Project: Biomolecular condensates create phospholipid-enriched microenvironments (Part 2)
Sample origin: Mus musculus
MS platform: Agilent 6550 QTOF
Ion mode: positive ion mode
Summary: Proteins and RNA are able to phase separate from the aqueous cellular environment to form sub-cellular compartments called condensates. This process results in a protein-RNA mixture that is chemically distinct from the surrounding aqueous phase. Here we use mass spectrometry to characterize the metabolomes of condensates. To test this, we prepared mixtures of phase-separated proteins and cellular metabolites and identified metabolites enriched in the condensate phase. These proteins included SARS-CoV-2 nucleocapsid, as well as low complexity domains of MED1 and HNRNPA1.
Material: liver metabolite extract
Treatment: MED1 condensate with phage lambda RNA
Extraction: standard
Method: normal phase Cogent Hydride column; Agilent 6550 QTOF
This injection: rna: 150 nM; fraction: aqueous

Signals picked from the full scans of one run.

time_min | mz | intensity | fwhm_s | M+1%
1.69 | 488.4 | 8.8e4 | 4 | -
1.69 | 471.4 | 7.7e4 | 4 | -
1.69 | 496.4 | 5.3e4 | 4 | -
1.69 | 316.3 | 4.3e4 | 4 | -
1.71 | 526.4 | 4.4e5 | 4 | -
1.71 | 570.5 | 3.3e5 | 3 | 33
1.71 | 554.5 | 1.3e5 | 3 | 33
1.71 | 512.4 | 1.3e5 | 4 | -
1.71 | 468.4 | 1.1e5 | 4 | -
1.71 | 684.6 | 1.1e5 | 3 | -
1.71 | 598.5 | 1.1e5 | 3 | -
1.71 | 640.5 | 1.0e5 | 3 | -
1.71 | 556.4 | 7.2e4 | 4 | -
1.71 | 596.5 | 6.8e4 | 4 | 38
1.71 | 540.4 | 6.6e4 | 4 | -
1.71 | 576.4 | 6.1e4 | 3 | -
1.71 | 584.5 | 5.5e4 | 3 | -
1.71 | 590.4 | 5.2e4 | 3 | -
1.71 | 330.3 | 3.9e4 | 6 | -
1.72 | 728.6 | 7.5e4 | 4 | 38
1.72 | 642.5 | 4.9e4 | 4 | -
1.72 | 343.3 | 4.3e4 | 5 | -
1.74 | 614.5 | 1.0e5 | 7 | 36
1.74 | 235.1 | 5.9e4 | 11 | 13
1.76 | 517.3 | 4.4e4 | 5 | -
1.77 | 315.1 | 6.5e5 | 13 | 13
1.77 | 210.1 | 3.3e5 | 6 | -
1.77 | 359.3 | 5.0e4 | 4 | -
1.79 | 533.3 | 2.3e6 | 4 | 26
1.79 | 480.3 | 1.3e6 | 4 | 26
1.79 | 498.3 | 7.1e5 | 4 | 30
1.79 | 516.3 | 6.2e5 | 4 | 29
1.79 | 462.3 | 3.1e5 | 4 | 30
1.79 | 554.3 | 2.3e5 | 4 | 29
1.79 | 531.3 | 1.4e5 | 5 | 32
1.79 | 514.3 | 1.2e5 | 4 | 32
1.79 | 466.2 | 1.1e5 | 3 | -
1.79 | 590.2 | 1.1e5 | 3 | 33
1.79 | 496.3 | 6.5e4 | 4 | -
1.79 | 138.0 | 4.9e4 | 3 | -
1.79 | 538.3 | 4.4e4 | 3 | -
1.81 | 516.2 | 1.1e5 | 4 | -
1.81 | 264.1 | 1.1e5 | 32 | -
1.81 | 1031.6 | 7.8e4 | 3 | -
1.82 | 292.1 | 3.3e5 | 19 | -
1.82 | 772.6 | 7.2e4 | 5 | 44
1.84 | 307.1 | 7.4e6 | 14 | 11
1.84 | 658.5 | 1.3e5 | 6 | 37
1.84 | 228.2 | 1.2e5 | 16 | 18
1.84 | 329.1 | 1.1e5 | 10 | -
1.84 | 59.1 | 8.0e4 | 32 | -
1.84 | 808.4 | 7.9e4 | 6 | -
1.84 | 345.1 | 6.0e4 | 11 | -
1.84 | 502.3 | 4.5e4 | 14 | -
1.84 | 315.2 | 3.8e4 | 4 | -
1.86 | 331.1 | 3.9e5 | 131 | 13
1.89 | 241.2 | 5.5e4 | 8 | 27
1.89 | 311.3 | 4.0e4 | 8 | -
1.91 | 382.0 | 8.0e4 | 30 | -
1.91 | 269.2 | 6.1e4 | 9 | -
1.92 | 283.2 | 5.5e4 | 10 | -
1.92 | 816.6 | 5.0e4 | 11 | 48
1.96 | 255.2 | 7.5e4 | 64 | -
1.96 | 297.2 | 6.2e4 | 15 | -
1.96 | 311.3 | 4.4e4 | 14 | -
1.96 | 325.3 | 4.3e4 | 43 | -
1.97 | 299.3 | 6.4e4 | 40 | -
1.97 | 327.3 | 5.8e4 | 42 | -
1.99 | 341.3 | 4.9e4 | 47 | -
2.00 | 227.2 | 6.7e4 | 79 | -
2.00 | 297.3 | 6.2e4 | 30 | -
2.00 | 283.3 | 5.8e4 | 32 | 25
2.00 | 315.3 | 4.4e4 | 38 | -
2.00 | 391.3 | 4.3e4 | 109 | 35
2.00 | 195.1 | 4.2e4 | 15 | -
2.00 | 257.2 | 3.9e4 | 110 | -
2.02 | 269.2 | 9.3e4 | 34 | -
2.02 | 415.2 | 8.4e4 | 40 | 24
2.02 | 241.2 | 8.3e4 | 77 | 21
2.02 | 313.3 | 7.3e4 | 44 | -
2.02 | 285.2 | 6.8e4 | 42 | -
2.02 | 255.2 | 6.8e4 | 42 | 26
2.02 | 353.2 | 6.0e4 | 114 | -
2.02 | 271.2 | 5.7e4 | 42 | -
2.02 | 285.2 | 5.6e4 | 96 | -
2.02 | 213.2 | 4.9e4 | 43 | -
2.02 | 299.2 | 4.9e4 | 37 | -
2.02 | 313.2 | 4.9e4 | 107 | -
2.02 | 308.2 | 4.8e4 | 20 | 32
2.02 | 355.3 | 4.4e4 | 42 | -
2.02 | 243.2 | 4.3e4 | 43 | -
2.02 | 327.3 | 4.1e4 | 110 | -
2.04 | 297.3 | 6.2e4 | 45 | -
2.04 | 311.3 | 4.5e4 | 104 | -
2.07 | 702.5 | 4.7e4 | 20 | -
2.07 | 301.2 | 4.0e4 | 26 | -
2.09 | 257.2 | 5.0e4 | 46 | -
2.10 | 271.2 | 5.4e4 | 43 | -
2.12 | 241.2 | 6.6e4 | 43 | -
2.17 | 227.2 | 5.9e4 | 42 | -
2.17 | 432.2 | 4.1e4 | 40 | -
2.19 | 244.2 | 1.1e5 | 32 | 18
2.22 | 146.1 | 1.9e5 | 14 | 10
2.22 | 114.1 | 5.0e4 | 20 | -
2.24 | 218.1 | 3.9e4 | 18 | -
2.29 | 113.0 | 3.8e4 | 13 | -
2.37 | 201.1 | 1.0e5 | 120 | -
2.37 | 213.2 | 5.0e4 | 60 | -
2.37 | 230.2 | 4.6e4 | 57 | -
2.39 | 250.1 | 1.0e6 | 23 | 12
2.39 | 212.2 | 4.3e4 | 41 | -
2.40 | 300.1 | 4.5e4 | 14 | -
2.42 | 609.1 | 5.2e4 | 103 | -
2.44 | 158.1 | 4.6e4 | 14 | -
2.48 | 89.1 | 1.7e5 | 44 | -
2.58 | 537.3 | 8.4e4 | 19 | 36
2.65 | 123.1 | 1.1e7 | 19 | 6
2.65 | 373.0 | 1.2e5 | 17 | -
2.65 | 759.4 | 4.2e4 | 19 | 47
2.73 | 298.1 | 3.0e5 | 26 | -
2.75 | 213.2 | 4.5e4 | 18 | -
2.78 | 227.2 | 5.8e4 | 74 | 26
2.80 | 255.2 | 7.1e4 | 16 | -
2.80 | 151.1 | 4.8e4 | 13 | -
2.82 | 142.0 | 7.7e4 | 16 | -
2.85 | 241.2 | 7.4e4 | 71 | -
2.87 | 299.3 | 5.4e4 | 82 | -
2.87 | 121.1 | 3.9e4 | 90 | -
2.90 | 158.1 | 1.4e5 | 13 | -
2.92 | 176.1 | 1.7e5 | 12 | 12
3.01 | 174.1 | 4.8e4 | 21 | -
3.06 | 638.1 | 6.3e4 | 102 | 30
3.10 | 61.0 | 2.7e5 | 20 | -
3.11 | 195.1 | 2.9e5 | 16 | 10
3.11 | 901.2 | 5.9e4 | 100 | -
3.20 | 930.2 | 8.7e4 | 51 | -
3.31 | 139.1 | 4.5e4 | 20 | -
3.44 | 89.1 | 1.7e5 | 68 | -
3.53 | 153.0 | 4.9e4 | 19 | -
3.56 | 269.2 | 5.4e4 | 25 | -
3.69 | 250.1 | 4.7e4 | 18 | -
3.73 | 137.0 | 1.6e6 | 24 | -
3.74 | 245.1 | 5.5e4 | 15 | -
3.76 | 269.1 | 3.7e5 | 24 | 15
3.76 | 239.1 | 2.8e5 | 17 | -
3.76 | 537.2 | 2.0e5 | 16 | 25
3.76 | 256.2 | 8.0e4 | 17 | -
3.77 | 138.0 | 9.7e4 | 24 | -
3.77 | 906.2 | 4.1e4 | 17 | -
3.97 | 268.1 | 1.4e5 | 17 | -
3.97 | 192.1 | 4.9e4 | 24 | -
3.99 | 346.1 | 4.2e4 | 21 | -
4.02 | 240.1 | 3.9e4 | 11 | -
4.07 | 317.1 | 7.9e4 | 40 | -
4.11 | 293.1 | 2.3e7 | 397 | -
4.11 | 153.1 | 9.2e4 | 16 | -
4.12 | 346.0 | 1.2e5 | 36 | -
4.12 | 296.1 | 7.5e4 | 285 | -
4.12 | 191.0 | 7.5e4 | 19 | -
4.14 | 251.0 | 9.4e4 | 26 | -
4.16 | 160.1 | 3.3e5 | 289 | -
4.17 | 295.1 | 7.3e5 | 287 | -
4.37 | 235.1 | 1.7e5 | 153 | -
4.45 | 283.2 | 7.6e4 | 20 | -
4.47 | 300.2 | 1.2e5 | 19 | -
4.65 | 189.1 | 1.7e5 | 122 | -
4.65 | 284.1 | 5.2e4 | 26 | -
4.73 | 227.2 | 5.4e4 | 26 | -
4.80 | 638.1 | 4.1e4 | 50 | -
4.83 | 901.2 | 3.9e4 | 36 | -
4.90 | 930.2 | 6.1e4 | 40 | 38
4.93 | 332.1 | 3.9e4 | 108 | -
5.26 | 288.1 | 8.9e5 | 16 | 10
5.26 | 867.2 | 2.4e5 | 16 | 32
5.26 | 575.1 | 2.0e5 | 12 | 20
5.26 | 1154.3 | 7.3e4 | 14 | 41
5.26 | 862.2 | 3.9e4 | 8 | -
5.28 | 270.1 | 7.8e4 | 16 | -
5.31 | 344.2 | 1.6e5 | 18 | 18
5.36 | 136.1 | 3.3e5 | 15 | 8
5.51 | 930.2 | 4.4e4 | 68 | -
5.66 | 265.1 | 3.8e4 | 10 | -
5.71 | 190.1 | 6.0e4 | 12 | -
5.91 | 59.1 | 5.2e4 | 87 | -
5.96 | 388.3 | 1.4e5 | 14 | 20
6.14 | 129.1 | 6.1e4 | 142 | -
6.36 | 159.1 | 1.4e5 | 135 | -
6.36 | 173.1 | 5.4e4 | 150 | -
6.42 | 460.1 | 4.0e4 | 7 | -
6.52 | 432.3 | 8.9e4 | 13 | -
6.67 | 126.0 | 1.3e6 | 12 | 3
6.67 | 668.1 | 3.6e5 | 12 | 20
6.67 | 251.0 | 1.1e5 | 9 | -
6.67 | 1085.2 | 1.1e5 | 14 | 38
6.67 | 1210.3 | 7.5e4 | 12 | 41
6.67 | 793.2 | 4.4e4 | 7 | -
6.70 | 960.2 | 1.1e5 | 17 | 33
6.75 | 835.2 | 1.6e5 | 21 | 29
6.92 | 143.1 | 1.7e5 | 143 | -
7.00 | 476.3 | 5.9e4 | 12 | -
7.08 | 284.1 | 1.9e5 | 19 | -
7.40 | 134.1 | 5.2e4 | 7 | -
7.43 | 520.3 | 4.3e4 | 8 | -
7.46 | 580.2 | 5.3e4 | 27 | -
7.53 | 921.2 | 2.1e5 | 10 | 32
7.53 | 317.1 | 8.4e4 | 10 | -
7.53 | 609.1 | 5.7e4 | 12 | -
7.55 | 901.2 | 7.4e4 | 14 | -
7.86 | 294.1 | 4.4e6 | 287 | -
7.88 | 247.1 | 1.3e5 | 106 | -
7.88 | 233.1 | 7.6e4 | 100 | -
7.98 | 189.1 | 3.6e5 | 177 | -
7.99 | 188.1 | 4.8e4 | 8 | -
7.99 | 205.1 | 4.0e4 | 4 | -
8.06 | 900.2 | 1.1e5 | 19 | 33
8.13 | 351.2 | 4.4e4 | 146 | -
8.18 | 859.2 | 5.0e4 | 23 | -
8.19 | 405.0 | 4.0e4 | 26 | -
8.21 | 166.1 | 4.2e5 | 7 | 11
8.21 | 120.1 | 1.3e5 | 7 | -
8.31 | 187.1 | 2.3e5 | 192 | -
8.32 | 182.1 | 2.3e5 | 9 | -
8.37 | 574.1 | 2.4e5 | 14 | 19
8.49 | 176.1 | 2.9e5 | 12 | -
8.49 | 190.1 | 1.9e5 | 12 | -
8.49 | 102.1 | 5.1e4 | 21 | -
8.51 | 284.1 | 1.5e5 | 12 | -
8.52 | 194.1 | 7.9e5 | 10 | 8
8.52 | 294.2 | 2.2e5 | 16 | 12
8.52 | 666.1 | 1.8e5 | 20 | 27
8.52 | 350.1 | 8.5e4 | 8 | -
8.57 | 59.1 | 5.2e4 | 100 | -
8.57 | 276.1 | 4.5e4 | 25 | -
8.59 | 150.1 | 2.8e5 | 9 | -
8.59 | 133.0 | 5.5e4 | 7 | -
8.61 | 132.1 | 1.8e6 | 8 | 7
8.72 | 235.1 | 2.9e5 | 64 | 10
8.74 | 316.1 | 5.4e4 | 47 | -
8.75 | 131.1 | 9.9e4 | 52 | -
8.75 | 333.1 | 4.0e4 | 47 | -
8.79 | 274.1 | 1.3e5 | 10 | -
8.80 | 331.1 | 4.4e5 | 49 | 13
8.80 | 371.3 | 5.1e4 | 9 | -
8.82 | 132.1 | 1.8e6 | 8 | 7
8.82 | 86.1 | 4.8e5 | 8 | 6
8.82 | 192.1 | 3.9e4 | 10 | -
8.84 | 832.6 | 6.9e4 | 9 | 52
8.85 | 178.1 | 2.3e5 | 11 | -
8.85 | 162.1 | 1.8e5 | 9 | -
8.85 | 252.1 | 8.8e4 | 8 | -
8.85 | 834.6 | 5.9e4 | 10 | 50
8.89 | 317.1 | 4.4e4 | 89 | -
8.90 | 806.6 | 5.1e5 | 8 | 49
8.90 | 315.1 | 4.7e5 | 48 | -
8.90 | 810.6 | 1.3e5 | 9 | 47
8.90 | 884.5 | 9.3e4 | 8 | 64
8.94 | 470.1 | 4.3e4 | 6 | -
8.95 | 782.6 | 4.3e5 | 9 | 50
8.95 | 860.5 | 9.1e4 | 9 | 54
8.97 | 780.6 | 1.2e5 | 9 | 48
8.99 | 343.3 | 1.3e5 | 8 | 22
9.00 | 309.1 | 7.2e5 | 7 | 13
9.04 | 862.6 | 4.6e4 | 12 | 52
9.05 | 784.6 | 2.0e5 | 12 | 48
9.07 | 786.6 | 1.7e5 | 9 | 47
9.09 | 560.1 | 2.0e5 | 18 | 18
9.09 | 380.1 | 8.6e4 | 8 | -
9.10 | 264.1 | 1.2e6 | 11 | 9
9.10 | 234.1 | 1.5e5 | 12 | -
9.10 | 131.0 | 8.2e4 | 12 | -
9.10 | 233.1 | 6.5e4 | 12 | -
9.12 | 190.1 | 2.1e5 | 8 | -
9.12 | 756.6 | 8.6e4 | 10 | 49
9.12 | 302.0 | 6.5e4 | 12 | -
9.13 | 758.6 | 7.6e5 | 9 | 45
9.13 | 836.5 | 1.5e5 | 9 | 47
9.13 | 130.1 | 9.4e4 | 8 | -
9.15 | 280.1 | 2.5e5 | 18 | 12
9.15 | 148.1 | 1.4e5 | 9 | -
9.15 | 262.1 | 1.2e5 | 18 | -
9.15 | 631.1 | 4.3e4 | 11 | -
9.18 | 282.1 | 7.8e4 | 21 | -
9.22 | 180.1 | 5.0e5 | 9 | 7
9.22 | 134.0 | 2.8e5 | 8 | -
9.22 | 88.0 | 9.1e4 | 8 | -
9.22 | 148.1 | 5.0e4 | 8 | -
9.23 | 131.1 | 7.9e4 | 41 | -
9.27 | 205.1 | 5.8e4 | 12 | -
9.28 | 72.1 | 3.5e5 | 9 | 5
9.28 | 348.1 | 1.9e5 | 7 | 15
9.28 | 231.1 | 7.9e4 | 8 | -
9.30 | 118.1 | 2.2e6 | 9 | 5
9.30 | 368.1 | 7.0e4 | 8 | -
9.33 | 355.0 | 1.4e5 | 9 | 13
9.33 | 357.0 | 8.2e4 | 9 | 24
9.33 | 359.0 | 5.2e4 | 9 | -
9.35 | 251.1 | 1.7e5 | 7 | 11
9.35 | 378.1 | 4.9e4 | 9 | -
9.40 | 220.1 | 4.4e5 | 12 | 10
9.40 | 321.1 | 1.2e5 | 20 | 15
9.42 | 470.1 | 1.5e6 | 10 | 18
9.42 | 114.1 | 4.1e5 | 8 | 6
9.42 | 310.1 | 2.6e5 | 15 | 15
9.43 | 292.1 | 6.9e4 | 22 | -
9.45 | 349.0 | 5.8e5 | 15 | 14
9.45 | 351.0 | 2.4e5 | 15 | 16
9.46 | 697.0 | 6.1e4 | 14 | 37
9.46 | 699.0 | 5.0e4 | 13 | 34
9.46 | 641.1 | 4.2e4 | 18 | -
9.48 | 261.1 | 8.7e4 | 8 | -
9.48 | 306.1 | 6.4e4 | 9 | -
9.50 | 224.1 | 4.2e4 | 102 | -
9.52 | 89.1 | 5.8e4 | 64 | -
9.55 | 371.1 | 1.8e5 | 18 | 18
9.55 | 290.3 | 1.0e5 | 19 | -
9.56 | 122.1 | 4.2e4 | 14 | -
9.58 | 366.1 | 6.9e4 | 6 | -
9.60 | 159.1 | 4.4e4 | 12 | -
9.61 | 120.1 | 8.5e5 | 6 | 5
9.61 | 102.1 | 1.2e5 | 8 | -
9.61 | 74.1 | 6.2e4 | 6 | -
9.70 | 307.1 | 2.3e7 | 23 | -
9.70 | 385.1 | 2.4e5 | 21 | 18
9.70 | 174.1 | 1.7e5 | 18 | -
9.73 | 261.1 | 9.1e4 | 18 | -
9.73 | 203.1 | 9.1e4 | 11 | -
9.75 | 365.2 | 5.2e4 | 8 | -
9.76 | 291.1 | 2.1e5 | 16 | 13
9.78 | 308.1 | 4.5e6 | 14 | 16
9.78 | 345.1 | 5.9e5 | 11 | 13
9.78 | 615.2 | 2.3e5 | 7 | 25
9.80 | 308.1 | 8.1e6 | 8 | 12
9.80 | 329.1 | 1.1e6 | 13 | 12
9.80 | 179.0 | 4.4e4 | 7 | -
9.80 | 322.1 | 4.3e4 | 6 | -
9.88 | 210.1 | 1.3e5 | 8 | -
9.88 | 263.1 | 1.2e5 | 13 | -
9.90 | 259.1 | 4.3e4 | 5 | -
9.91 | 118.1 | 6.1e4 | 19 | -
9.93 | 148.1 | 1.9e6 | 7 | 6
9.93 | 130.1 | 2.7e5 | 7 | 8
9.93 | 315.1 | 2.5e5 | 8 | 11
9.93 | 331.1 | 2.2e5 | 8 | 12
9.93 | 205.1 | 1.9e5 | 8 | -
9.93 | 84.0 | 1.1e5 | 7 | -
9.93 | 102.1 | 6.2e4 | 7 | -
9.95 | 293.1 | 8.2e6 | 8 | -
9.96 | 295.1 | 1.5e5 | 9 | -
9.98 | 249.1 | 4.0e5 | 11 | 12
9.98 | 306.1 | 4.2e4 | 8 | -
9.99 | 176.1 | 6.8e4 | 6 | -
10.03 | 314.1 | 3.5e5 | 14 | -
10.03 | 330.1 | 2.2e5 | 13 | -
10.04 | 290.3 | 1.7e5 | 6 | 18
10.04 | 370.1 | 1.2e5 | 13 | -
10.08 | 292.1 | 2.0e7 | 14 | -
10.08 | 159.1 | 1.0e5 | 16 | -
10.08 | 246.1 | 9.4e4 | 12 | -
10.09 | 349.1 | 7.5e5 | 5 | 4
10.09 | 188.1 | 2.3e5 | 12 | -
10.09 | 186.1 | 8.3e4 | 12 | -
10.13 | 350.1 | 1.1e5 | 9 | 38
10.14 | 234.1 | 1.7e5 | 14 | -
10.14 | 636.1 | 1.2e5 | 7 | -
10.16 | 90.1 | 5.6e5 | 8 | 4
10.16 | 217.1 | 4.3e5 | 7 | 10
10.16 | 44.0 | 1.8e5 | 8 | -
10.16 | 205.1 | 5.6e4 | 7 | -
10.16 | 118.1 | 5.2e4 | 12 | -
10.16 | 345.1 | 4.3e4 | 6 | -
10.18 | 637.1 | 1.3e5 | 7 | -
10.18 | 345.0 | 7.9e4 | 7 | -
10.19 | 346.0 | 2.2e5 | 7 | 12
10.19 | 503.5 | 4.4e4 | 7 | -
10.19 | 252.1 | 4.1e4 | 8 | -
10.21 | 262.2 | 4.7e4 | 7 | -
10.23 | 638.1 | 1.6e5 | 7 | 24
10.23 | 165.1 | 4.4e4 | 9 | -
10.29 | 127.1 | 3.2e5 | 7 | -
10.29 | 143.1 | 9.1e4 | 33 | -
10.34 | 247.1 | 1.3e5 | 69 | -
10.39 | 607.2 | 5.9e5 | 6 | 37
10.39 | 315.1 | 2.5e5 | 7 | 22
10.39 | 899.2 | 7.2e4 | 6 | 48
10.47 | 147.1 | 6.2e5 | 11 | 7
10.47 | 130.0 | 2.7e5 | 10 | -
10.49 | 385.1 | 5.3e4 | 6 | -
10.52 | 332.6 | 9.1e4 | 8 | -
10.52 | 233.1 | 7.2e4 | 33 | -
10.54 | 664.1 | 4.9e5 | 9 | 26
10.56 | 520.3 | 4.1e4 | 6 | -
10.57 | 189.1 | 2.8e5 | 33 | 9
10.57 | 568.3 | 1.1e5 | 8 | 34
10.57 | 162.1 | 6.5e4 | 11 | -
10.59 | 307.1 | 4.4e6 | 14 | 12
10.61 | 187.1 | 1.1e5 | 17 | -
10.61 | 217.1 | 5.6e4 | 10 | -
10.61 | 131.1 | 3.9e4 | 12 | -
10.62 | 159.1 | 4.4e4 | 17 | -
10.62 | 118.1 | 4.4e4 | 14 | -
